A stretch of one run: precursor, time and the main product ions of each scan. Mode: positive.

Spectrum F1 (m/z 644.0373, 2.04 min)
271.9341 | 61
337.2053 | 79
366.7933 | 55
373.9608 | 58
374.9676 | 58
388.8402 | 58
451.9236 | 55
520.9194 | 84
544.2758 | 50
621.8848 | 55
627.1260 | 58
634.5215 | 50
640.9937 | 100
641.0596 | 84

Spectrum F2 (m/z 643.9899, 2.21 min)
252.0628 | 100
264.9682 | 39
298.9803 | 51
316.8968 | 61
376.7375 | 71
457.9823 | 65
511.0107 | 53
516.7151 | 41
542.0069 | 51
543.7486 | 67
569.7445 | 51
601.9050 | 82
602.0153 | 94
641.0075 | 47

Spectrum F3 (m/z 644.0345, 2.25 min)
248.9203 | 58
350.8117 | 48
353.9618 | 58
468.2995 | 60
483.8108 | 46
542.3044 | 44
556.8714 | 63
560.8409 | 56
572.5852 | 42
619.9290 | 62
626.6337 | 44
640.1481 | 71
641.0017 | 100
641.4938 | 63

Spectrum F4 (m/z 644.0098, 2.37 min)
380.8716 | 7
406.8763 | 8
450.1748 | 6
463.5498 | 7
473.6849 | 8
512.7787 | 7
514.8675 | 11
520.0372 | 6
602.0336 | 13
624.7604 | 8
640.9215 | 7
641.0001 | 25
641.9975 | 9
644.0150 | 100

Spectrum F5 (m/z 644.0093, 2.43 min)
227.1992 | 8
248.9094 | 5
266.9875 | 6
436.0882 | 7
462.8461 | 6
478.9947 | 5
502.0073 | 8
541.0850 | 6
562.2883 | 7
582.0119 | 6
596.1456 | 6
602.0110 | 6
641.0079 | 15
644.0117 | 100

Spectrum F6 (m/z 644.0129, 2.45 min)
246.9131 | 4
339.2114 | 4
359.0301 | 5
429.9438 | 3
481.0964 | 5
519.8019 | 4
527.6687 | 4
539.1459 | 4
544.3066 | 5
602.0447 | 10
603.0397 | 4
605.7751 | 4
641.0111 | 16
644.0108 | 100

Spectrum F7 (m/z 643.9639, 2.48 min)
154.9255 | 42
181.0225 | 48
197.0116 | 37
242.9754 | 36
425.0012 | 46
459.9755 | 30
482.8860 | 49
520.0098 | 28
538.9200 | 39
582.0403 | 36
603.0233 | 37
622.0127 | 30
641.0078 | 49
641.4902 | 100

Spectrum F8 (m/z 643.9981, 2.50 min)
140.9121 | 59
206.9675 | 54
239.0298 | 39
336.1994 | 44
443.8279 | 36
472.8334 | 37
503.3397 | 56
600.7681 | 56
601.6897 | 42
602.0249 | 100
612.8928 | 49
639.9634 | 37
641.0090 | 97
641.2494 | 63

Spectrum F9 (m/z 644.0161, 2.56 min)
144.0643 | 8
193.0847 | 6
216.0485 | 9
234.9177 | 8
264.1073 | 6
353.1512 | 6
375.1571 | 6
467.7104 | 6
473.0661 | 7
556.4131 | 6
597.2380 | 8
602.0201 | 14
641.0121 | 13
644.0173 | 100

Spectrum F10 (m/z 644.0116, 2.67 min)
184.9661 | 8
200.0684 | 11
219.2178 | 8
247.0385 | 10
305.0858 | 8
308.9236 | 11
473.9406 | 8
501.9921 | 9
565.1101 | 9
599.2165 | 13
602.0180 | 18
603.0593 | 11
641.0089 | 34
644.0066 | 100

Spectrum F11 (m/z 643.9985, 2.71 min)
310.2175 | 38
372.0135 | 47
477.4821 | 47
478.3501 | 33
492.9713 | 37
501.9894 | 36
557.0165 | 49
568.9646 | 36
590.9627 | 34
622.0431 | 32
626.3008 | 36
640.9927 | 100
641.4932 | 40
642.2466 | 40

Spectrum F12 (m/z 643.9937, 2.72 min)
252.8263 | 41
284.9469 | 30
316.9560 | 34
335.1741 | 37
362.9312 | 31
376.1829 | 35
380.0087 | 30
401.2509 | 32
453.7317 | 54
584.4337 | 32
602.0200 | 100
603.0339 | 40
641.0095 | 51
641.5027 | 44

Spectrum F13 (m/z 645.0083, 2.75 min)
277.0101 | 57
282.9875 | 82
326.8154 | 45
395.8934 | 43
410.0316 | 50
493.4947 | 55
549.4768 | 80
552.6681 | 52
566.0180 | 48
588.1042 | 59
591.8824 | 59
598.8337 | 57
613.3814 | 50
645.0092 | 100

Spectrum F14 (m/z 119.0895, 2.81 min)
78.9856 | 100
104.0289 | 59
116.9720 | 54

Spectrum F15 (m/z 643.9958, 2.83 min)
264.9344 | 23
352.8569 | 24
405.3887 | 25
438.8951 | 24
459.1968 | 31
460.9344 | 23
505.8875 | 28
536.7330 | 26
586.0201 | 31
587.3495 | 24
602.0229 | 50
641.0148 | 100
641.5030 | 24
642.0081 | 28

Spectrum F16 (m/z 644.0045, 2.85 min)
132.9964 | 6
164.9853 | 8
185.9471 | 8
368.1718 | 5
376.8297 | 6
518.0186 | 6
522.8802 | 7
527.9462 | 6
577.9164 | 6
593.9891 | 6
602.0239 | 6
640.9979 | 19
641.5076 | 19
644.0047 | 100

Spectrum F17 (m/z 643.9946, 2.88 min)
206.9756 | 49
274.9306 | 45
278.9710 | 31
312.9342 | 30
337.1958 | 34
340.8552 | 31
421.0031 | 31
430.7349 | 30
439.9813 | 39
541.9202 | 31
583.0118 | 32
602.0096 | 31
602.0432 | 36
641.0036 | 100

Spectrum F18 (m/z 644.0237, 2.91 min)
168.9713 | 49
209.0563 | 51
311.9450 | 51
316.1545 | 58
388.9005 | 51
393.9622 | 49
440.7224 | 47
440.9744 | 64
442.8034 | 67
459.0209 | 71
504.0135 | 51
550.0598 | 100
578.1283 | 73
641.0079 | 93

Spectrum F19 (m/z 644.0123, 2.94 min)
167.1064 | 9
209.0773 | 10
211.0269 | 10
259.0927 | 8
344.8478 | 11
377.9969 | 9
400.9987 | 11
543.4197 | 10
552.8833 | 9
565.8953 | 12
625.3729 | 9
641.0107 | 11
641.5067 | 9
644.0099 | 100

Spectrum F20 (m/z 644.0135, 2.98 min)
140.0662 | 6
186.9582 | 8
196.9003 | 8
264.9752 | 5
265.1219 | 6
315.0968 | 6
475.1248 | 6
488.8732 | 5
538.0230 | 6
597.9037 | 5
602.0414 | 15
622.0302 | 6
641.0074 | 31
644.0128 | 100

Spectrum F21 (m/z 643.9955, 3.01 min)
79.0223 | 57
318.1830 | 43
329.9728 | 41
398.1945 | 36
418.7480 | 55
430.9552 | 34
432.1599 | 52
435.1429 | 36
469.8990 | 45
539.9442 | 53
540.1363 | 69
599.5062 | 55
640.3788 | 48
641.0022 | 100

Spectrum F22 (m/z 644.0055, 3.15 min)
152.9869 | 8
159.0068 | 7
426.8884 | 6
432.8214 | 6
562.9097 | 8
573.3809 | 7
586.0871 | 7
590.9527 | 6
602.0063 | 8
611.2315 | 6
620.5370 | 9
640.9998 | 26
641.8057 | 8
644.0103 | 100

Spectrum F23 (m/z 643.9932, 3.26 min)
319.1920 | 55
333.9521 | 76
359.0490 | 49
422.0042 | 47
516.0249 | 47
553.6641 | 53
560.8428 | 53
578.5448 | 55
580.9100 | 47
596.3613 | 49
600.9376 | 49
601.3939 | 53
602.0280 | 100
623.0355 | 67

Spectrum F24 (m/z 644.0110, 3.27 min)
231.0951 | 12
242.9536 | 10
274.2158 | 11
350.0202 | 8
359.2444 | 8
458.0007 | 11
473.8754 | 10
520.8674 | 8
547.0043 | 8
553.9701 | 8
602.0006 | 10
614.8603 | 9
640.9914 | 10
644.0114 | 100

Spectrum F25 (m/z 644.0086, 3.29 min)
280.9040 | 6
331.2046 | 9
375.8543 | 6
385.0641 | 9
422.7996 | 10
525.0169 | 6
545.6606 | 8
583.7569 | 8
596.9796 | 7
602.0518 | 8
603.0175 | 11
625.0865 | 7
640.9963 | 18
644.0177 | 100

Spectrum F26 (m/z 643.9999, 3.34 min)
312.0912 | 8
315.0539 | 6
342.0071 | 6
421.9566 | 6
432.9410 | 6
450.4821 | 6
487.7992 | 5
539.9993 | 6
541.0078 | 6
574.0172 | 8
625.0541 | 6
640.9880 | 11
642.1344 | 8
644.0084 | 100

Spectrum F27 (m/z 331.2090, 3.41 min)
117.0677 | 2
205.1204 | 2
212.9605 | 2
216.1231 | 2
217.0528 | 2
257.0370 | 2
268.8929 | 2
279.0469 | 3
281.0178 | 2
286.9566 | 2
329.1597 | 2
329.1926 | 16
329.2313 | 2
331.2081 | 100

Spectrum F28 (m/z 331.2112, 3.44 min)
158.9959 | 6
181.0368 | 9
189.0390 | 6
237.0137 | 6
238.1516 | 9
260.8787 | 9
262.9647 | 9
279.0008 | 6
279.1767 | 9
284.9352 | 7
291.1632 | 8
327.3547 | 6
329.1991 | 30
331.2088 | 100

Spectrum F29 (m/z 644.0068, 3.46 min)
161.0042 | 6
214.9610 | 6
242.8249 | 7
304.8217 | 8
332.7612 | 12
454.9103 | 6
471.8420 | 7
504.0441 | 6
518.0098 | 8
548.1431 | 6
582.9295 | 6
607.1496 | 11
642.0336 | 12
644.0129 | 100

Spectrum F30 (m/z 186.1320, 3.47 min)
79.0202 | 16
93.0373 | 12
116.9656 | 7
127.0911 | 17
128.9492 | 8
130.9640 | 8
143.9977 | 10
144.1078 | 8
145.1048 | 8
163.1156 | 100
164.1199 | 9
165.0321 | 8
165.1249 | 9
181.1254 | 43

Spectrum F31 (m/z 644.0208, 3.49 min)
210.8908 | 7
272.8178 | 7
298.8738 | 8
346.9516 | 6
493.9091 | 6
558.0205 | 6
564.0331 | 6
580.9457 | 6
591.9674 | 6
602.0281 | 13
617.9770 | 10
639.9940 | 6
641.0046 | 17
644.0170 | 100

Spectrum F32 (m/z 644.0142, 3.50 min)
169.0141 | 14
219.0927 | 14
248.9084 | 8
303.0029 | 9
307.8796 | 9
309.0867 | 15
479.9823 | 8
531.9936 | 8
597.9769 | 9
602.0209 | 11
623.1086 | 8
640.9731 | 10
641.4921 | 7
644.0130 | 100

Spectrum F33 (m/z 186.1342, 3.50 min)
82.0208 | 11
97.9688 | 8
107.0520 | 11
111.0799 | 12
127.9739 | 6
138.8391 | 9
145.1070 | 14
153.9019 | 10
161.0974 | 7
163.1134 | 100
164.1165 | 34
181.1228 | 30
181.9433 | 7

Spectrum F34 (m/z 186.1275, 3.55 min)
79.0189 | 10
93.0367 | 16
127.0934 | 28
131.9756 | 10
145.1050 | 16
162.0972 | 9
163.0712 | 10
163.1152 | 100
163.1416 | 11
164.0513 | 12
172.0144 | 11
181.1256 | 46
181.9508 | 14
186.1306 | 15

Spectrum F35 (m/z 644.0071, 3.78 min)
159.0605 | 8
220.9335 | 11
225.0688 | 13
239.1158 | 8
290.9338 | 8
343.0606 | 8
370.8681 | 12
416.8135 | 8
466.9285 | 8
498.8376 | 9
522.0216 | 10
602.0304 | 12
641.0012 | 19
644.0104 | 100

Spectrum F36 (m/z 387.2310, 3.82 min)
109.0656 | 77
146.9332 | 67
167.0323 | 69
201.1589 | 100
209.1488 | 100
223.2036 | 64
242.9460 | 87
248.9236 | 64
250.0926 | 56
260.2024 | 90
341.1021 | 64
350.2579 | 69
357.2278 | 74
385.1137 | 80

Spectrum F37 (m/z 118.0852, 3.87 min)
76.9282 | 5
118.0854 | 100

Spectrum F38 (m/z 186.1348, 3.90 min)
75.0240 | 9
79.0221 | 17
93.0364 | 7
103.0573 | 7
127.0936 | 16
130.9716 | 9
135.0062 | 11
141.9783 | 9
143.9329 | 8
145.1021 | 22
163.1144 | 100
181.1286 | 24
181.9581 | 11
186.1362 | 19

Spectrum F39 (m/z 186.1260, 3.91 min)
85.0981 | 5
89.0448 | 7
95.0163 | 7
99.0679 | 8
115.0554 | 5
127.0772 | 6
128.0934 | 6
145.1054 | 23
163.0928 | 12
163.1158 | 100
164.1170 | 13
181.1256 | 33
182.1345 | 12
186.1293 | 33

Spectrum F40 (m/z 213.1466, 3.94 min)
84.9579 | 8
85.0912 | 5
99.0779 | 5
109.0613 | 7
131.9248 | 6
132.8951 | 8
133.0869 | 6
143.9978 | 9
149.9427 | 10
172.9675 | 8
187.9380 | 5
195.1243 | 14
196.1380 | 5
213.1473 | 100

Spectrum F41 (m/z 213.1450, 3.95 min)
84.9606 | 6
125.9729 | 6
129.0475 | 4
140.0260 | 7
149.9387 | 4
155.9698 | 4
156.8869 | 4
158.0534 | 6
169.0420 | 6
170.9561 | 4
191.0931 | 5
195.1254 | 11
196.1357 | 9
213.1449 | 100

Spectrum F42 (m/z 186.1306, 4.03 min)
75.0259 | 8
95.0179 | 4
98.9845 | 4
125.0753 | 4
127.0611 | 4
127.0951 | 8
145.1035 | 21
145.9289 | 8
146.1079 | 8
163.0841 | 4
163.1148 | 100
164.1180 | 11
181.1256 | 35
186.1281 | 13

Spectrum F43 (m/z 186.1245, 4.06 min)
75.0249 | 6
121.0684 | 9
127.0926 | 10
131.0867 | 6
135.0821 | 6
145.1050 | 32
146.1152 | 8
155.0837 | 5
161.9443 | 7
161.9715 | 5
163.1145 | 100
164.1197 | 6
165.1111 | 7
181.1245 | 32

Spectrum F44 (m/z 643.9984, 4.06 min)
98.9878 | 52
132.0154 | 61
170.8555 | 59
240.9649 | 93
270.8411 | 64
455.9863 | 73
479.1001 | 55
499.7498 | 59
557.9029 | 57
598.8509 | 61
602.0125 | 68
641.0013 | 100
642.0751 | 64
642.2242 | 50

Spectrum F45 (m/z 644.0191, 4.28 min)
128.9869 | 80
172.9536 | 56
178.9176 | 56
208.9715 | 62
237.0665 | 51
285.1480 | 49
360.8620 | 100
373.9636 | 49
416.0701 | 49
445.0007 | 58
457.0258 | 62
601.0180 | 56
623.8267 | 58
641.9992 | 62

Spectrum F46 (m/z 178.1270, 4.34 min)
91.0555 | 5
119.0499 | 23
133.9792 | 6
150.1076 | 11
178.1230 | 100

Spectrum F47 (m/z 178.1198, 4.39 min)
91.0530 | 7
97.9892 | 7
119.0504 | 15
135.1163 | 8
154.0554 | 11
154.9446 | 6
178.1227 | 100

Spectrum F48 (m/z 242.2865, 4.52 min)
171.0060 | 8
173.1157 | 8
195.1390 | 5
206.1217 | 9
242.2852 | 100

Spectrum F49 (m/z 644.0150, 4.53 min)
156.9563 | 9
332.9261 | 13
337.2004 | 8
341.1003 | 8
344.9677 | 7
413.9496 | 8
419.1656 | 14
427.1609 | 7
484.0435 | 8
491.2881 | 7
514.8829 | 14
606.9628 | 8
624.9797 | 9
644.0153 | 100

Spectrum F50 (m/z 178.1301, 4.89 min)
91.0524 | 57
118.9239 | 59
119.0477 | 50
139.9688 | 61
161.1321 | 100

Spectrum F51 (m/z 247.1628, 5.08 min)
124.0883 | 100
125.0910 | 9
126.0057 | 5
130.0719 | 10
189.1101 | 7
206.1446 | 12
245.0903 | 10

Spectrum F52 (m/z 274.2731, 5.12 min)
88.0758 | 5
107.0902 | 7
128.0690 | 4
131.9732 | 9
221.1401 | 7
228.2228 | 9
241.0807 | 7
246.8989 | 6
274.2758 | 100

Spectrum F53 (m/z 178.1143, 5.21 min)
91.0544 | 91
109.0665 | 41
119.0494 | 100
121.0268 | 43
139.9706 | 57
142.9660 | 74
152.9619 | 41
154.9389 | 48
176.0661 | 74

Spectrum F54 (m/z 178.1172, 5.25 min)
91.0540 | 6
114.9688 | 8
119.0491 | 14
120.0501 | 8
132.0998 | 7
161.0935 | 9
174.0368 | 5
178.1206 | 100

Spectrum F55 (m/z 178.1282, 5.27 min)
119.0527 | 54
121.0300 | 26
121.0957 | 34
144.0270 | 31
154.1017 | 100
172.9475 | 34

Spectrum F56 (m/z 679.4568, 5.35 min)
155.0419 | 2
173.0718 | 3
268.2661 | 2
273.0096 | 2
320.9330 | 2
328.9405 | 2
384.1987 | 2
526.9622 | 2
547.6711 | 2
594.9791 | 2
622.0442 | 2
649.0814 | 2
663.5966 | 2
679.4641 | 100

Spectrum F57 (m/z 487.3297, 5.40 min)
120.9855 | 8
163.0636 | 8
299.1079 | 8
332.1896 | 13
337.8362 | 6
375.1574 | 8
402.2070 | 7
407.0768 | 6
430.2669 | 7
442.1884 | 12
443.7817 | 8
462.0801 | 9
484.4823 | 12
487.3282 | 100

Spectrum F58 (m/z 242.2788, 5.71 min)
79.0561 | 39
85.1024 | 100
95.0840 | 40
142.1604 | 36
154.9445 | 53

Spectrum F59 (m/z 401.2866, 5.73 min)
143.0115 | 6
175.0393 | 8
213.0558 | 7
245.9335 | 6
270.2578 | 5
278.1327 | 7
299.1617 | 7
346.9933 | 10
356.9991 | 9
367.0034 | 12
368.2188 | 6
370.2122 | 9
389.8409 | 5
401.2874 | 100

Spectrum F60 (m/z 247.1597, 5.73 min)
124.0871 | 100
125.0920 | 9
203.1403 | 12
206.1329 | 10
207.0576 | 7

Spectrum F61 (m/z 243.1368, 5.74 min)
85.1003 | 52
148.0928 | 37
183.1376 | 27
195.9246 | 27
202.0828 | 30
221.1011 | 27
243.1344 | 100

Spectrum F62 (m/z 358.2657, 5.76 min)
161.0807 | 43
249.9175 | 22
285.1859 | 24
312.9805 | 30
319.2134 | 31
333.3029 | 31
334.1272 | 27
341.2456 | 68
356.2871 | 27
358.2658 | 100

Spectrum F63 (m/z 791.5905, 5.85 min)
175.1321 | 35
227.2001 | 29
233.1737 | 35
258.8623 | 29
415.2586 | 28
550.1075 | 54
597.3638 | 38
606.0111 | 32
679.4413 | 42
695.0691 | 31
702.0245 | 42
718.8239 | 49
750.0515 | 43
791.5959 | 100

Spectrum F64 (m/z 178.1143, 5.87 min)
135.9502 | 49
137.9591 | 49
150.0743 | 47
161.9897 | 100

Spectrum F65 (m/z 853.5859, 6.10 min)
142.9485 | 7
176.1360 | 6
327.0096 | 5
386.8576 | 6
468.9274 | 5
513.2012 | 5
561.0972 | 6
786.0382 | 8
795.5135 | 5
807.9962 | 9
850.1996 | 7
850.6365 | 5
851.5637 | 15
853.5880 | 100

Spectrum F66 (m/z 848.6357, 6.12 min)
97.0312 | 39
131.9750 | 28
175.1301 | 29
176.1335 | 22
205.0272 | 22
318.9166 | 21
362.3037 | 27
412.2356 | 29
473.2531 | 21
585.0186 | 27
608.9079 | 31
682.9074 | 27
847.0322 | 19
848.6362 | 100

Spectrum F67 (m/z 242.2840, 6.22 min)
107.9692 | 11
169.1555 | 7
183.0000 | 6
221.1905 | 8
239.8898 | 6
242.2868 | 100

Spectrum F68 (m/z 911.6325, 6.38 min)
189.1664 | 6
201.0025 | 8
295.7100 | 5
402.2626 | 6
423.2284 | 5
563.1755 | 6
582.4320 | 5
788.6901 | 5
793.3717 | 5
862.9572 | 7
865.5422 | 7
889.2841 | 8
907.6506 | 9
911.6315 | 100

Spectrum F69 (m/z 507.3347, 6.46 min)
142.9474 | 10
191.0654 | 8
197.1151 | 9
253.9796 | 7
361.1966 | 8
382.9853 | 7
388.6950 | 8
400.7383 | 10
419.2126 | 10
435.0675 | 8
475.2826 | 10
486.0536 | 8
504.7970 | 7
507.3275 | 100

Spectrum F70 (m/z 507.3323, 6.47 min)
107.9690 | 8
135.0022 | 10
201.0274 | 9
232.1253 | 8
261.1005 | 12
357.2556 | 12
401.0413 | 15
468.7807 | 9
475.0198 | 10
483.9552 | 9
504.2410 | 11
505.3020 | 9
505.3376 | 17
507.3333 | 100

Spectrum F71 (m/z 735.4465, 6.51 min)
248.1754 | 9
262.9065 | 11
357.1856 | 12
434.9452 | 11
463.9537 | 11
494.8077 | 10
500.7521 | 9
522.9648 | 11
688.8730 | 9
689.4454 | 10
691.4501 | 9
721.0020 | 10
732.5134 | 10
735.4441 | 100

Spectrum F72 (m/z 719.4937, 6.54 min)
108.9857 | 6
121.0642 | 8
176.9656 | 5
253.1332 | 6
290.8022 | 6
346.2394 | 7
388.8539 | 5
476.2860 | 7
543.1432 | 7
599.4854 | 10
671.0164 | 6
707.0771 | 9
716.0942 | 9
719.4927 | 100

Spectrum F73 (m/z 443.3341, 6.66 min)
142.9416 | 11
265.0604 | 8
311.0402 | 5
388.3273 | 6
394.8347 | 4
402.9789 | 5
424.3851 | 6
427.2721 | 8
441.2046 | 6
441.3833 | 4
443.3330 | 100

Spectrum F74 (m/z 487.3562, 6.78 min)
117.0893 | 4
131.1048 | 4
289.9118 | 3
400.7473 | 3
426.4146 | 3
435.2738 | 3
443.2460 | 3
465.8711 | 6
485.3439 | 5
485.8246 | 3
487.3612 | 100

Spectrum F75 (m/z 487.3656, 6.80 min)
128.9543 | 4
163.0795 | 5
247.2012 | 5
266.1608 | 5
283.1227 | 4
284.1689 | 5
290.0416 | 6
404.9728 | 4
473.2396 | 5
485.4937 | 5
487.3591 | 100

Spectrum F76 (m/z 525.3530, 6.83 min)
85.1031 | 10
89.0578 | 12
173.1125 | 8
179.1734 | 7
261.9264 | 9
327.2159 | 8
437.5219 | 10
443.3351 | 6
447.2944 | 10
480.7434 | 7
482.9624 | 7
509.3958 | 36
510.4125 | 18
525.3570 | 100

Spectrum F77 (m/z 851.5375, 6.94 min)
164.9242 | 9
286.9367 | 6
424.7419 | 5
555.2903 | 5
749.5157 | 6
792.4951 | 5
793.7654 | 6
805.5244 | 23
812.8066 | 6
821.1066 | 9
848.4188 | 9
848.5685 | 9
848.6312 | 5
851.5351 | 100

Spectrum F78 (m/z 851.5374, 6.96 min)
171.1252 | 6
173.1359 | 6
243.9682 | 7
289.8528 | 5
328.1059 | 6
514.9274 | 6
569.0059 | 5
638.5876 | 7
749.5326 | 6
793.4163 | 6
805.5266 | 18
847.5983 | 7
849.5897 | 5
851.5313 | 100

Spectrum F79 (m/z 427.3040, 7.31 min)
83.0813 | 4
155.0867 | 6
175.1273 | 4
277.8081 | 4
312.0311 | 5
324.3198 | 6
341.9045 | 5
354.1413 | 4
357.1385 | 5
373.1649 | 6
405.3404 | 5
407.2913 | 6
425.2259 | 4
427.2996 | 100

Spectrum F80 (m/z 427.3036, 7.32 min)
133.0323 | 5
139.1114 | 6
145.8553 | 4
241.0968 | 5
242.2787 | 4
246.0300 | 6
267.1377 | 6
315.1529 | 4
336.3368 | 4
346.3159 | 4
407.2827 | 4
409.3350 | 5
425.3145 | 8
427.3007 | 100

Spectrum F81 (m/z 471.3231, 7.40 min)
147.1180 | 6
155.0073 | 4
190.9108 | 9
220.9569 | 7
251.9814 | 5
265.1592 | 5
283.2629 | 4
284.8080 | 5
370.7910 | 6
425.2789 | 5
427.2676 | 6
434.7554 | 6
469.3049 | 9
471.3296 | 100

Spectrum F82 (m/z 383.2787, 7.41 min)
123.1165 | 64
165.1087 | 76
187.1259 | 38
190.1617 | 38
231.1562 | 48
324.1723 | 42
338.3378 | 100
363.3053 | 60
365.8760 | 42
380.2168 | 36
381.1827 | 48
381.2259 | 78
381.3216 | 66

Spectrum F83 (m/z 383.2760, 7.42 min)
80.9472 | 7
87.0470 | 9
109.1033 | 10
174.1131 | 7
205.1898 | 7
228.0798 | 11
247.2090 | 6
381.3349 | 16
383.2774 | 100

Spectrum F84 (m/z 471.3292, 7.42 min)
104.1064 | 7
240.1606 | 8
261.2303 | 7
284.8018 | 4
337.2162 | 7
353.2224 | 6
400.7635 | 5
406.7902 | 8
409.1851 | 5
460.8339 | 11
467.5253 | 5
468.4153 | 6
469.2194 | 4
471.3318 | 100

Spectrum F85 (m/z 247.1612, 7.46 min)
124.0858 | 100
124.1595 | 7
125.0927 | 10
148.0893 | 13
156.8909 | 5
165.0950 | 6
165.1172 | 12
189.1119 | 9
195.0688 | 6
197.0995 | 8
221.1506 | 9
247.1648 | 14

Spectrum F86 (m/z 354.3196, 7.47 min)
75.0293 | 7
89.0409 | 6
93.0364 | 9
117.0741 | 8
139.0795 | 8
149.0993 | 7
313.2864 | 30
314.2959 | 7
328.8528 | 6
331.3055 | 100
332.3086 | 25
348.8828 | 8
349.3119 | 15
354.3222 | 8

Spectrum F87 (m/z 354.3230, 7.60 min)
75.0267 | 7
97.1022 | 7
99.0621 | 11
113.0959 | 7
115.0637 | 7
131.0899 | 8
135.0877 | 8
145.1005 | 8
313.2899 | 19
314.3008 | 9
331.3016 | 100
332.3013 | 12
338.3371 | 7
349.3055 | 13

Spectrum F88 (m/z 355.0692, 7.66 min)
77.0042 | 8
93.0375 | 10
95.0138 | 18
98.0684 | 9
127.1377 | 8
131.0888 | 11
147.0847 | 7
153.0887 | 8
161.1000 | 11
257.8568 | 7
313.2904 | 26
331.3026 | 100
333.2851 | 8
350.3144 | 12

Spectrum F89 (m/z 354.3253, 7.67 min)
77.0065 | 7
81.0684 | 8
99.0606 | 12
117.0713 | 10
131.0897 | 6
253.2877 | 5
294.7805 | 6
295.2809 | 8
309.9001 | 5
313.2847 | 22
331.3005 | 100
332.3059 | 31
349.3206 | 9
354.3208 | 50

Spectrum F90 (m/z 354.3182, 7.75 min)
85.0996 | 8
101.0585 | 9
117.0686 | 8
118.0763 | 9
125.1347 | 9
131.0872 | 19
132.0971 | 13
136.0835 | 12
158.9622 | 8
295.2752 | 16
331.3025 | 100
332.2992 | 18
349.3131 | 9
354.3135 | 38

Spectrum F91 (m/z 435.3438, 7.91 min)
98.9845 | 100
115.0770 | 5
116.9959 | 6
157.1246 | 7
178.9938 | 5
193.0145 | 5
194.9972 | 7
197.0085 | 14
213.0043 | 4
227.2029 | 4
293.2530 | 6
305.9136 | 5
319.1808 | 6
433.2921 | 17

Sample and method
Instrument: maXis
Study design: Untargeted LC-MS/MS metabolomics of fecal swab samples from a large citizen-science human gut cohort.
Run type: blank
Study: AmericanGut3K dataset
